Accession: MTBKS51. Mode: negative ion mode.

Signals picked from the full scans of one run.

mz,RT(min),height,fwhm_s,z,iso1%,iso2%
1089.837,17.68,5.9e1,4,-,-,-
963.781,17.68,5.9e1,10,-,-,-
968.797,17.69,7.7e1,11,-,-,-
885.676,17.70,2.0e2,7,-,-,-
451.330,17.70,1.3e2,7,-,-,-
1141.853,17.70,7.6e1,5,-,-,-
980.782,17.71,2.6e2,27,-,-,-
885.668,17.71,2.3e2,10,-,-,-
915.657,17.71,2.1e2,10,1,64,-
1091.844,17.71,1.0e2,7,1,72,-
1147.848,17.71,9.6e1,18,-,-,-
952.776,17.71,9.3e1,22,-,-,-
805.625,17.71,9.0e1,6,-,-,-
1105.853,17.72,4.2e2,53,1,85,39
529.425,17.72,3.7e2,8,1,38,-
1122.872,17.72,1.4e2,14,-,-,-
887.666,17.72,1.6e2,11,-,-,-
1147.867,17.72,8.5e1,4,-,-,-
886.675,17.73,1.4e2,10,-,-,-
1066.724,17.73,5.9e1,5,-,-,-
719.462,17.74,1.6e2,5,1,50,-
951.774,17.74,1.3e2,19,-,-,-
787.458,17.74,6.8e1,5,-,-,-
697.479,17.75,1.8e3,5,1,49,15
1065.751,17.75,8.3e1,3,-,-,-
797.404,17.76,1.7e2,5,1,69,-
981.778,17.76,1.1e2,4,-,-,-
720.464,17.76,7.2e1,5,-,-,-
613.427,17.77,1.8e2,7,1,41,-
806.609,17.77,6.1e1,5,-,-,-
190.929,17.82,8.1e2,3,-,-,-
815.499,17.82,3.4e2,2,-,-,-
192.930,17.82,2.7e2,2,-,-,-
615.700,17.82,2.1e2,3,-,-,-
771.574,17.82,1.9e2,3,1,59,-
496.782,17.82,1.5e2,2,-,-,-
841.534,17.82,1.5e2,3,-,-,-
463.784,17.82,1.3e2,3,-,-,-
114.946,17.82,1.3e2,3,-,-,-
523.718,17.82,1.2e2,3,-,-,-
417.802,17.82,1.2e2,3,-,-,-
418.791,17.82,1.0e2,3,-,-,-
304.865,17.82,9.5e1,2,-,-,-
162.934,17.82,8.6e1,4,-,-,-
656.694,17.83,4.4e2,3,-,-,-
611.704,17.83,2.8e2,4,1,39,-
461.787,17.83,2.2e2,3,-,-,-
504.721,17.83,1.7e2,3,-,-,-
609.687,17.83,1.6e2,3,-,-,-
387.792,17.83,1.5e2,3,-,-,-
572.702,17.83,1.4e2,3,-,-,-
568.710,17.83,1.3e2,4,-,-,-
839.516,17.83,1.2e2,4,-,-,-
274.860,17.83,1.1e2,3,-,-,-
508.715,17.83,1.0e2,5,-,-,-
737.589,17.83,1.0e2,4,-,-,-
422.792,17.83,9.8e1,4,-,-,-
700.620,17.83,7.3e1,4,-,-,-
142.946,17.83,6.9e1,4,-,-,-
146.939,17.83,4.1e2,4,-,-,-
102.949,17.83,3.2e2,4,-,-,-
699.635,17.83,1.7e2,4,-,-,-
582.706,17.83,1.7e2,3,-,-,-
800.562,17.83,1.5e2,3,-,-,-
180.901,17.83,1.5e2,8,-,-,-
728.624,17.83,1.4e2,5,-,-,-
391.788,17.83,1.2e2,4,-,-,-
230.870,17.83,1.1e2,2,-,-,-
492.720,17.83,9.0e1,3,-,-,-
186.880,17.83,8.1e1,3,-,-,-
376.801,17.83,7.9e1,4,-,-,-
718.618,17.83,6.8e1,2,-,-,-
117.937,17.83,5.9e1,3,-,-,-
420.791,17.84,2.3e2,4,-,-,-
570.709,17.84,1.7e2,5,-,-,-
683.634,17.84,1.3e2,3,-,-,-
347.799,17.84,1.1e2,3,-,-,-
174.878,17.84,1.1e2,4,-,-,-
163.932,17.84,6.6e1,3,-,-,-
173.872,17.85,1.6e2,3,-,-,-
263.867,17.86,1.8e2,19,-,-,-
136.911,17.88,8.9e1,5,-,-,-
287.801,17.89,8.1e1,3,-,-,-
128.880,17.89,7.7e1,3,-,-,-
170.874,17.89,7.1e1,4,-,-,-
172.868,17.89,6.1e1,6,-,-,-
160.844,17.89,2.3e2,3,-,-,-
141.870,17.89,1.5e2,3,-,-,-
122.896,17.90,9.5e1,4,-,-,-
103.921,17.90,9.0e1,6,-,-,-
297.827,17.90,8.4e1,4,-,-,-
116.929,17.91,1.0e2,7,-,-,-
699.621,17.92,7.0e1,7,-,-,-
759.568,17.93,6.0e1,13,-,-,-
469.780,17.94,1.0e2,2,-,-,-
654.638,17.94,8.9e1,5,-,-,-
136.912,17.94,6.7e1,4,-,-,-
716.634,17.95,9.3e1,13,-,-,-
615.699,17.95,8.2e1,12,-,-,-
671.640,17.95,7.5e1,5,-,-,-
658.644,17.95,7.2e1,4,-,-,-
146.939,17.96,2.0e2,15,-,-,-
190.929,17.97,2.8e2,13,1,6,-
102.950,17.97,2.4e2,17,-,-,-
307.857,17.98,1.8e2,15,-,-,-
217.861,17.98,1.4e2,9,-,-,-
469.775,17.98,8.9e1,4,-,-,-
525.709,17.98,8.2e1,5,-,-,-
145.933,17.98,7.1e1,14,-,-,-
217.863,17.99,1.4e2,13,-,-,-
615.708,17.99,7.6e1,8,-,-,-
364.801,17.99,6.9e1,13,-,-,-
424.785,18.00,8.3e1,10,-,-,-
420.788,18.00,7.8e1,7,-,-,-
336.859,18.00,9.4e1,5,-,-,-
453.785,18.01,1.2e2,13,-,-,-
334.789,18.07,7.3e1,10,-,-,-
217.865,18.20,6.3e1,5,-,-,-
190.930,18.34,6.3e1,15,-,-,-
